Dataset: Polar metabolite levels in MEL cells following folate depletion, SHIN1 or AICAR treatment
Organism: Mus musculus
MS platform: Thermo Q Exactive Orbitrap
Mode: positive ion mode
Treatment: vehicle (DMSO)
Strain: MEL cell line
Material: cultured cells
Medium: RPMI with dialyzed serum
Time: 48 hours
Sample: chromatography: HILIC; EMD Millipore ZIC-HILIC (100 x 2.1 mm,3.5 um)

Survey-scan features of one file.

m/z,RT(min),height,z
250.075,4.23,4.8e5,-
489.124,4.23,4.0e5,-
390.118,4.23,3.9e5,-
194.085,4.23,3.8e5,-
380.049,4.23,3.7e5,-
148.982,4.23,2.9e5,-
279.135,4.23,2.7e5,-
128.034,4.23,2.4e5,-
229.046,4.23,2.4e5,-
391.102,4.23,4.9e5,-
367.140,4.25,1.3e6,-
181.084,4.25,1.2e6,-
472.110,4.25,9.8e5,-
340.135,4.25,7.0e5,1
471.113,4.25,4.9e5,-
224.094,4.25,3.9e5,-
285.061,4.25,3.2e5,-
201.123,4.25,2.3e5,-
226.119,4.27,1.0e6,-
301.075,4.27,7.6e5,-
548.200,4.27,7.2e5,-
276.072,4.27,6.7e5,-
180.022,4.27,6.4e5,-
490.121,4.27,6.2e5,1
72.044,4.27,6.2e5,-
385.151,4.27,5.6e5,-
267.034,4.27,3.0e5,-
91.717,4.27,2.9e5,-
433.077,4.27,2.4e5,-
285.045,4.27,2.4e5,-
345.147,4.28,2.9e5,-
556.186,4.30,2.4e5,-
257.077,4.32,1.8e6,1
181.071,4.32,1.7e6,-
163.060,4.32,1.4e6,-
143.075,4.32,1.0e6,-
145.086,4.32,8.9e5,-
149.045,4.32,8.5e5,-
234.061,4.32,7.3e5,-
198.098,4.32,6.3e5,-
143.127,4.32,4.3e5,-
265.119,4.32,3.8e5,-
340.105,4.32,3.8e5,1
84.044,4.32,3.6e5,-
163.080,4.32,3.2e5,-
331.131,4.34,1.9e6,1
314.092,4.34,7.4e5,-
307.026,4.34,6.6e5,-
330.135,4.34,4.2e5,-
405.131,4.34,3.7e5,-
240.143,4.34,2.8e5,-
143.076,4.37,1.6e6,-
112.039,4.37,1.2e6,-
428.121,4.37,6.7e5,-
143.036,4.37,5.1e5,-
242.066,4.37,3.8e5,-
221.059,4.37,3.7e5,-
124.051,4.37,2.6e5,-
147.077,4.37,2.6e5,-
336.110,4.37,2.5e5,-
287.088,4.39,1.0e6,1
176.056,4.39,2.4e5,-
229.046,4.39,2.4e5,-
217.118,4.42,6.4e5,-
532.188,4.42,4.1e5,-
180.152,4.42,3.9e5,-
286.080,4.42,3.4e5,-
180.103,4.42,3.0e5,-
144.079,4.44,1.8e6,-
180.095,4.44,1.4e6,-
236.077,4.44,4.7e5,-
706.538,4.44,3.3e5,-
194.078,4.44,3.3e5,-
206.103,4.44,3.0e5,-
293.098,4.44,2.4e5,-
159.040,4.46,1.6e6,-
107.061,4.46,1.5e6,-
177.051,4.46,1.3e6,-
298.056,4.46,1.0e6,-
253.082,4.46,4.0e5,1
236.113,4.46,3.6e5,-
330.147,4.46,3.5e5,-
123.041,4.46,2.9e5,-
244.093,4.46,2.6e5,-
375.090,4.49,1.1e6,1
121.040,4.49,6.3e5,-
263.085,4.49,5.5e5,-
212.103,4.49,4.2e5,-
125.035,4.49,3.1e5,-
220.101,4.49,2.4e5,-
333.141,4.49,3.0e5,-
139.050,4.51,1.1e6,-
218.080,4.51,5.6e5,-
322.094,4.51,3.8e5,-
143.128,4.51,3.6e5,-
192.070,4.51,3.2e5,-
124.087,4.51,3.1e5,-
320.060,4.51,2.6e5,-
293.134,4.51,5.0e5,-
169.061,4.53,1.7e6,-
184.108,4.53,1.3e6,-
143.089,4.53,1.1e6,-
239.064,4.53,9.8e5,-
321.056,4.53,8.2e5,-
181.061,4.53,4.8e5,-
313.053,4.53,3.9e5,-
264.144,4.53,3.7e5,-
117.082,4.53,3.3e5,-
154.061,4.53,3.3e5,-
152.057,4.53,3.3e5,-
202.035,4.53,2.7e5,-
814.632,4.53,2.4e5,-
155.082,4.56,1.7e6,-
208.082,4.56,1.1e6,-
373.105,4.56,8.1e5,1
189.051,4.56,6.6e5,-
298.115,4.56,4.0e5,-
258.072,4.56,3.0e5,-
279.119,4.56,2.8e5,-
230.066,4.56,2.5e5,-
133.077,4.56,2.4e5,-
307.114,4.56,8.5e5,-
219.086,4.58,6.6e5,-
291.071,4.58,5.8e5,-
243.079,4.58,3.8e5,-
320.189,4.58,3.8e5,-
329.098,4.58,3.6e5,-
206.077,4.58,3.2e5,-
130.159,4.58,2.9e5,-
186.076,4.61,1.2e6,-
148.043,4.61,4.3e5,-
489.048,4.61,3.3e5,-
361.075,4.61,4.1e5,-
356.119,4.61,3.9e5,-
511.029,4.61,3.7e5,-
335.107,4.63,6.2e5,-
446.109,4.63,5.2e5,-
175.072,4.63,4.3e5,-
212.056,4.63,3.7e5,-
146.165,4.63,3.4e5,-
162.998,4.63,3.4e5,-
371.059,4.63,3.1e5,-
358.075,4.63,2.9e5,-
194.085,4.63,2.5e5,-
237.108,4.63,2.4e5,-
134.027,4.65,1.4e6,-
403.116,4.65,8.6e5,1
300.069,4.65,5.7e5,-
218.139,4.65,5.4e5,-
180.095,4.65,4.7e5,-
166.072,4.65,3.4e5,-
146.118,4.65,3.0e5,-
158.081,4.65,2.5e5,-
334.125,4.66,5.7e5,1
447.106,4.68,1.8e6,1
273.072,4.68,1.5e6,1
387.034,4.68,1.4e6,1
491.025,4.68,1.2e6,1
370.098,4.68,1.2e6,-
235.093,4.68,1.0e6,-
128.034,4.68,9.5e5,-
383.082,4.68,9.1e5,1
366.103,4.68,8.9e5,1
409.114,4.68,8.2e5,-
476.054,4.68,8.0e5,-
331.066,4.68,6.9e5,-
317.098,4.68,6.5e5,1
441.135,4.68,5.8e5,-
271.056,4.68,5.7e5,-
291.082,4.68,5.4e5,-
201.040,4.68,4.5e5,-
323.082,4.68,4.4e5,-
409.016,4.68,4.3e5,1
632.148,4.68,4.3e5,-
446.091,4.68,3.9e5,-
114.066,4.68,3.6e5,-
184.072,4.68,3.5e5,-
784.586,4.68,3.0e5,-
270.072,4.68,2.8e5,-
168.077,4.68,2.8e5,-
213.051,4.68,2.7e5,-
512.106,4.68,2.4e5,-
490.028,4.68,2.4e5,-
386.038,4.68,3.5e5,-
381.083,4.70,1.8e6,-
115.039,4.70,1.1e6,-
600.122,4.70,1.0e6,-
306.082,4.70,8.9e5,1
171.029,4.70,7.6e5,-
242.100,4.70,5.2e5,-
296.098,4.70,5.1e5,-
424.109,4.70,4.8e5,1
640.115,4.70,3.9e5,-
266.068,4.70,3.9e5,-
294.082,4.70,3.8e5,-
359.089,4.70,3.8e5,-
206.048,4.70,3.3e5,-
227.067,4.70,2.9e5,-
223.045,4.70,2.4e5,-
396.095,4.70,6.0e5,-
145.061,4.72,6.0e5,-
406.098,4.72,3.7e5,-
498.127,4.72,3.6e5,-
178.071,4.72,3.5e5,-
337.077,4.75,1.3e6,-
349.077,4.75,6.4e5,-
303.082,4.75,6.3e5,1
450.142,4.75,5.8e5,-
249.061,4.75,5.0e5,-
216.087,4.75,3.9e5,-
247.031,4.75,3.8e5,-
436.109,4.75,3.5e5,-
284.088,4.75,3.1e5,-
242.027,4.75,2.9e5,-
315.082,4.75,2.7e5,-
353.117,4.77,8.0e5,-
343.049,4.77,6.3e5,-
311.037,4.77,5.6e5,-
556.132,4.77,5.5e5,-
377.088,4.77,5.0e5,-
176.105,4.77,4.4e5,-
237.072,4.77,4.4e5,-
151.060,4.77,3.1e5,-
438.125,4.77,3.0e5,-
177.040,4.77,3.0e5,-
302.087,4.77,2.5e5,-
194.118,4.77,2.5e5,-
378.084,4.79,1.7e6,-
267.009,4.79,1.6e6,1
215.139,4.79,1.6e6,-
396.114,4.79,1.5e6,-
474.055,4.79,1.1e6,-
431.110,4.79,1.1e6,-
379.087,4.79,9.6e5,1
264.072,4.79,8.6e5,-
336.093,4.79,7.4e5,-
365.119,4.79,7.1e5,-
193.084,4.79,5.3e5,-
400.066,4.79,5.2e5,-
176.038,4.79,4.7e5,-
290.135,4.79,3.8e5,-
209.053,4.79,3.5e5,-
202.108,4.79,3.5e5,-
618.148,4.79,3.5e5,-
343.094,4.79,3.0e5,-
240.142,4.79,2.9e5,-
562.141,4.79,2.8e5,-
412.109,4.79,2.7e5,-
477.117,4.79,2.6e5,-
203.091,4.79,2.3e5,-
154.098,4.82,2.1e6,1
104.071,4.82,2.0e6,-
220.045,4.82,1.6e6,-
245.096,4.82,1.6e6,1
359.059,4.82,1.0e6,-
627.178,4.82,8.4e5,-
176.120,4.82,6.1e5,-
261.072,4.82,4.5e5,-
112.087,4.82,3.6e5,-
250.112,4.82,3.5e5,-
285.072,4.82,3.4e5,-
430.114,4.82,3.3e5,-
133.050,4.82,3.2e5,-
398.109,4.82,2.4e5,-
176.105,4.84,9.2e5,-
299.087,4.84,5.4e5,-
242.158,4.84,3.6e5,-
282.983,4.84,3.1e5,-
129.109,4.84,2.8e5,-
625.248,4.84,2.6e5,-
345.047,4.84,2.4e5,-
124.085,4.87,6.7e5,-
175.117,4.87,6.1e5,-
227.139,4.87,5.2e5,-
129.109,4.87,4.3e5,-
320.098,4.87,3.8e5,-
464.162,4.89,1.2e6,-
362.178,4.89,1.2e6,1
540.159,4.89,6.4e5,-
199.117,4.89,3.3e5,-
422.023,4.89,2.8e5,-
432.114,4.89,2.6e5,-
398.151,4.89,1.7e6,1
245.113,4.91,1.6e6,-
140.080,4.91,1.2e6,-
158.090,4.91,9.9e5,-
497.033,4.91,9.6e5,-
287.124,4.91,7.2e5,-
512.184,4.91,6.7e5,1
272.088,4.91,6.0e5,-
414.246,4.91,4.1e5,1
355.106,4.91,3.6e5,-
158.045,4.91,3.1e5,-
574.068,4.91,3.0e5,-
811.669,4.91,3.0e5,-
242.027,4.91,2.9e5,-
397.118,4.91,2.9e5,-
496.189,4.92,8.3e5,1
187.108,4.94,1.5e6,-
165.066,4.94,1.1e6,-
347.109,4.94,6.6e5,-
114.073,4.94,5.9e5,-
174.107,4.94,5.5e5,-
263.124,4.94,4.5e5,-
121.084,4.94,4.1e5,-
203.067,4.94,3.2e5,-
420.202,4.94,3.2e5,-
290.068,4.94,2.7e5,-
496.037,4.94,2.6e5,-
513.007,4.94,2.4e5,-
275.088,4.96,1.7e6,-
223.069,4.96,1.3e6,-
554.194,4.96,5.7e5,-
129.110,4.96,4.6e5,-
349.001,4.96,3.7e5,-
493.189,4.96,3.3e5,-
229.155,4.96,2.9e5,-
176.126,4.96,2.4e5,-
706.538,4.96,2.4e5,-
511.199,4.96,2.3e5,-
120.102,5.01,4.2e5,-
254.066,5.01,2.6e5,-
273.108,5.03,7.9e5,1
340.124,5.03,2.8e5,-
302.098,5.04,4.2e5,-
174.040,5.06,8.6e5,-
204.051,5.06,7.2e5,-
176.123,5.06,4.5e5,-
274.054,5.06,4.0e5,-
259.056,5.06,3.4e5,-
468.135,5.06,3.1e5,-
156.029,5.06,3.0e5,-
346.161,5.06,2.8e5,-
172.116,5.06,2.8e5,-
251.124,5.06,2.6e5,-
344.118,5.06,2.6e5,-
814.633,5.06,2.6e5,-
243.061,5.06,2.4e5,-
253.117,5.08,2.1e6,-
265.103,5.08,1.8e6,-
197.092,5.08,1.7e6,1
231.061,5.08,1.6e6,1
241.082,5.08,1.5e6,-
192.051,5.08,1.4e6,-
206.066,5.08,8.8e5,-
290.087,5.08,6.0e5,-
146.045,5.08,5.0e5,-
291.119,5.08,4.5e5,-
200.056,5.08,3.5e5,-
214.032,5.08,3.5e5,-
240.142,5.08,3.1e5,-
262.056,5.08,2.9e5,-
343.114,5.08,1.7e6,-
318.082,5.10,1.7e6,1
270.120,5.10,1.1e6,-
246.061,5.10,5.2e5,-
240.098,5.10,3.6e5,-
184.061,5.10,3.1e5,-
288.072,5.10,3.1e5,-
252.087,5.10,2.8e5,-
177.087,5.10,2.7e5,-
261.121,5.10,2.4e5,-
276.090,5.11,2.7e5,-
238.092,5.13,1.5e6,-
234.061,5.13,1.0e6,-
118.050,5.13,9.8e5,-
269.136,5.13,7.9e5,1
324.093,5.13,6.9e5,-
368.100,5.13,6.6e5,1
401.070,5.13,6.2e5,1
266.087,5.13,4.7e5,-
394.098,5.13,4.2e5,-
214.083,5.13,3.5e5,-
340.064,5.13,3.1e5,-
331.114,5.13,2.5e5,-
142.098,5.13,2.4e5,-
167.092,5.13,2.4e5,-
239.139,5.15,2.1e6,-
172.108,5.15,1.7e6,-
204.087,5.15,1.3e6,-
142.061,5.15,8.3e5,-
252.034,5.15,6.8e5,-
233.077,5.15,4.3e5,-
246.109,5.15,3.9e5,-
132.066,5.15,3.8e5,-
305.098,5.15,3.5e5,-
172.072,5.15,2.4e5,-
216.050,5.18,3.6e5,-
140.082,5.18,3.6e5,-
189.074,5.18,3.0e5,-
232.101,5.18,2.5e5,-
103.039,5.20,8.6e5,-
218.114,5.20,8.2e5,-
264.108,5.20,7.9e5,-
248.124,5.20,5.0e5,-
346.075,5.20,4.7e5,1
143.045,5.20,4.2e5,-
310.065,5.20,4.0e5,-
286.104,5.20,3.2e5,-
130.159,5.22,2.0e6,1
